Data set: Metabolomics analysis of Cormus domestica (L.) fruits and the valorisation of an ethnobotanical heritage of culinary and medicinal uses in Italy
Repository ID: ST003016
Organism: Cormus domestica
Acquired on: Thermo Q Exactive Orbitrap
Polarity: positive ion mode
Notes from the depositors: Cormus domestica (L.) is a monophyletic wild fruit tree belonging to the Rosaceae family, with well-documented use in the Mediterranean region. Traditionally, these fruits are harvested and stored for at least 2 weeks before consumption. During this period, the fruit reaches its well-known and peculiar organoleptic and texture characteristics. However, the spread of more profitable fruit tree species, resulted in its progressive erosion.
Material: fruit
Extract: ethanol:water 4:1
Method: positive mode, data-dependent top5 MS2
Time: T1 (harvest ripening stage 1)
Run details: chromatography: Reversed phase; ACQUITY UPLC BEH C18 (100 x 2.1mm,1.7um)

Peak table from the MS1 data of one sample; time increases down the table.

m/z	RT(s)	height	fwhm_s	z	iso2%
430.1554	29	3.0e6	3	-	-
205.0813	29	2.7e6	4	-	-
100.0755	29	2.6e6	3	-	-
250.0918	29	2.4e6	3	-	-
243.1184	29	2.2e6	3	-	-
194.1020	29	2.1e6	5	-	-
273.0966	29	2.1e6	3	-	-
264.1076	29	1.3e6	3	-	-
74.0235	29	1.0e6	3	-	-
458.1862	30	6.2e6	2	-	-
181.0493	30	6.1e6	4	-	-
211.0598	30	5.8e6	4	-	-
234.0969	30	5.6e6	3	-	-
134.0809	30	5.2e6	5	-	-
186.0759	30	5.1e6	5	-	-
487.1653	30	4.8e6	3	-	-
151.0387	30	4.5e6	4	-	-
176.0915	30	4.5e6	3	-	-
236.1125	30	4.4e6	3	-	-
164.0916	30	4.4e6	4	-	-
291.1071	30	4.1e6	3	-	-
187.0600	30	4.0e6	5	-	-
337.0527	30	3.9e6	3	-	-
286.0920	30	3.9e6	4	-	-
649.2178	30	3.8e6	3	-	-
161.0917	30	3.7e6	2	-	-
295.1024	30	3.0e6	3	-	-
225.0753	30	2.9e6	4	-	-
221.1129	30	2.6e6	3	-	-
308.1339	30	2.3e6	4	-	-
135.0439	30	2.2e6	4	-	-
224.1125	30	2.2e6	6	-	-
228.0499	30	2.0e6	3	-	-
114.0913	30	1.9e6	3	-	-
243.0860	30	1.8e6	5	-	-
339.1283	30	1.8e6	3	-	-
195.0648	30	1.7e6	6	-	-
414.1598	30	1.6e6	5	-	-
231.0262	30	1.4e6	9	-	-
386.1654	30	1.2e6	4	-	-
423.0893	30	6.9e6	4	-	-
246.0606	30	6.6e6	3	-	-
218.1020	30	6.3e6	3	-	-
144.1017	30	5.7e6	3	-	-
194.1173	30	5.5e6	2	-	-
219.1336	30	5.1e6	3	-	-
193.0493	30	4.8e6	4	-	-
178.1224	30	4.6e6	2	-	-
202.1070	30	4.3e6	3	-	-
261.0603	30	4.3e6	6	-	-
219.0972	30	4.2e6	3	-	-
173.0919	30	4.0e6	3	-	-
137.0588	30	4.0e6	3	-	-
216.0864	30	3.7e6	6	-	-
71.0490	30	3.7e6	6	-	-
217.1180	30	3.6e6	2	-	-
290.1232	30	3.3e6	3	-	-
158.0810	30	3.2e6	8	-	-
233.1129	30	3.2e6	3	-	-
220.0813	30	3.2e6	4	-	-
153.0544	30	3.2e6	7	-	-
281.0630	30	3.2e6	4	-	-
174.1122	30	3.1e6	3	-	-
220.1176	30	3.0e6	3	-	-
277.1029	30	2.9e6	3	-	-
123.0438	30	2.9e6	6	-	-
178.0708	30	2.8e6	3	-	-
114.0548	30	2.8e6	6	-	-
235.0598	30	2.6e6	4	-	-
280.1024	30	2.6e6	3	-	-
208.1177	30	2.3e6	3	-	-
190.1070	30	2.2e6	3	-	-
75.0439	30	2.2e6	6	-	-
290.1343	30	2.1e6	3	-	-
171.0649	30	2.1e6	8	-	-
132.0653	30	2.1e6	6	-	-
249.0714	30	2.0e6	3	-	-
310.1493	30	1.9e6	3	-	-
264.0712	30	1.9e6	5	-	-
238.0377	30	1.9e6	3	-	-
84.0442	30	1.8e6	6	-	-
207.0860	30	1.8e6	15	-	-
166.0861	30	1.7e6	4	-	-
178.1070	30	1.7e6	4	-	-
126.0548	30	1.7e6	8	-	-
225.0156	30	1.6e6	5	-	-
139.0500	30	1.5e6	15	-	-
263.0869	30	1.5e6	4	-	-
337.1599	30	1.4e6	3	-	-
86.0962	30	1.4e6	3	-	-
384.1497	30	1.4e6	4	-	-
201.0756	30	1.3e6	6	-	-
197.0806	30	1.3e6	6	-	-
337.1115	30	1.3e6	4	-	-
219.0861	30	1.3e6	6	-	-
231.0860	30	1.2e6	3	-	-
275.1233	30	1.2e6	3	-	-
195.0051	30	1.1e6	4	-	-
107.0490	30	9.9e5	8	-	-
239.1487	30	8.8e5	7	-	-
527.1578	31	6.0e6	4	1	-
321.0789	31	5.5e6	6	-	-
256.1288	31	4.9e6	3	-	-
175.1076	31	4.7e6	3	-	-
189.1230	31	4.3e6	3	-	-
148.0965	31	4.2e6	4	-	-
284.0984	31	4.1e6	3	-	-
192.0863	31	3.9e6	5	-	-
504.1920	31	3.6e6	4	-	-
387.1470	31	3.5e6	3	-	-
246.1445	31	3.5e6	3	-	-
135.0650	31	3.4e6	5	-	-
172.0965	31	3.0e6	7	-	-
153.0755	31	2.9e6	6	-	-
245.0765	31	2.9e6	3	-	-
223.0808	31	2.8e6	5	-	-
262.1283	31	2.7e6	3	-	-
70.0367	31	2.5e6	5	-	-
192.1229	31	2.1e6	3	-	-
235.0810	31	2.0e6	6	-	-
125.0595	31	1.8e6	7	-	-
243.0491	31	1.7e6	7	-	-
155.0701	31	1.7e6	7	-	-
84.0806	31	1.6e6	3	-	-
168.0653	31	1.6e6	5	-	-
197.1016	31	1.6e6	4	-	-
195.0860	31	1.5e6	6	-	-
305.0847	31	1.5e6	9	-	-
202.0707	31	1.5e6	4	-	-
215.1025	31	1.3e6	3	-	-
95.0490	31	9.7e5	7	-	-
149.0806	31	8.9e5	5	-	-
221.0655	31	8.1e5	7	-	-
113.0595	32	6.0e6	7	-	-
200.1126	32	5.5e6	5	-	-
121.0646	32	4.4e6	3	-	-
228.1439	32	4.2e6	5	-	-
309.0942	32	4.1e6	3	-	-
385.1315	32	3.4e6	6	-	-
522.2022	32	3.3e6	3	-	-
131.0701	32	3.2e6	6	-	-
119.0894	32	3.1e6	6	-	-
72.0806	32	2.7e6	8	-	-
274.0918	32	2.6e6	3	-	-
291.0837	32	2.6e6	3	-	-
189.0755	32	2.3e6	5	-	-
143.0700	32	2.1e6	6	-	-
105.0545	32	2.0e6	5	-	-
138.0912	32	2.0e6	3	-	-
131.0102	32	2.0e6	3	-	-
142.0861	32	1.8e6	8	-	-
173.0808	32	1.6e6	6	-	-
191.0914	32	1.5e6	3	-	-
155.0337	32	1.3e6	8	-	-
157.0493	32	6.3e6	7	-	-
127.0153	32	6.2e6	4	-	-
290.0751	32	4.9e6	4	-	-
162.0758	32	4.4e6	10	-	-
212.1125	32	2.3e6	8	-	-
191.0547	32	2.2e6	10	-	-
141.0180	32	1.8e6	14	-	-
388.1809	32	1.8e6	4	-	-
245.1282	32	1.8e6	17	-	-
173.0446	32	1.6e6	9	-	-
146.0446	32	1.4e6	4	-	-
197.1283	32	1.3e6	143	-	-
211.1439	32	1.3e6	30	-	-
395.1156	32	1.2e6	4	-	-
200.0553	32	1.1e6	4	-	-
119.0338	32	1.1e6	18	-	-
179.0701	32	1.1e6	39	-	-
177.0390	32	9.6e5	10	-	-
196.0815	32	8.7e5	9	-	-
125.0232	33	6.1e6	14	-	-
131.0337	33	2.8e6	13	-	-
395.0792	33	2.3e6	11	-	-
368.0033	33	1.8e6	5	-	-
426.0088	33	1.4e6	12	-	-
481.1157	33	1.0e6	5	-	-
344.1546	33	1.0e6	3	-	-
397.0947	33	7.7e5	8	-	-
377.0053	33	6.8e5	6	-	-
117.0227	34	2.1e6	5	-	-
316.1236	34	1.8e6	7	-	-
192.0501	34	1.5e6	5	-	-
256.1388	34	1.4e6	4	-	-
330.1390	34	1.4e6	4	-	-
335.0946	34	1.2e6	9	-	-
267.0544	34	1.1e6	4	-	-
117.0180	34	8.8e5	7	-	-
152.0551	35	4.5e6	5	-	-
135.0285	35	3.7e6	6	-	-
71.0126	35	2.1e6	8	-	-
172.9845	35	1.7e6	5	-	-
379.9669	35	1.6e6	5	-	-
177.0229	35	1.5e6	5	-	-
99.0075	35	9.2e5	5	-	-
372.1132	35	7.2e5	8	-	-
114.0265	35	6.6e5	9	-	-
189.0392	35	6.1e5	12	-	-
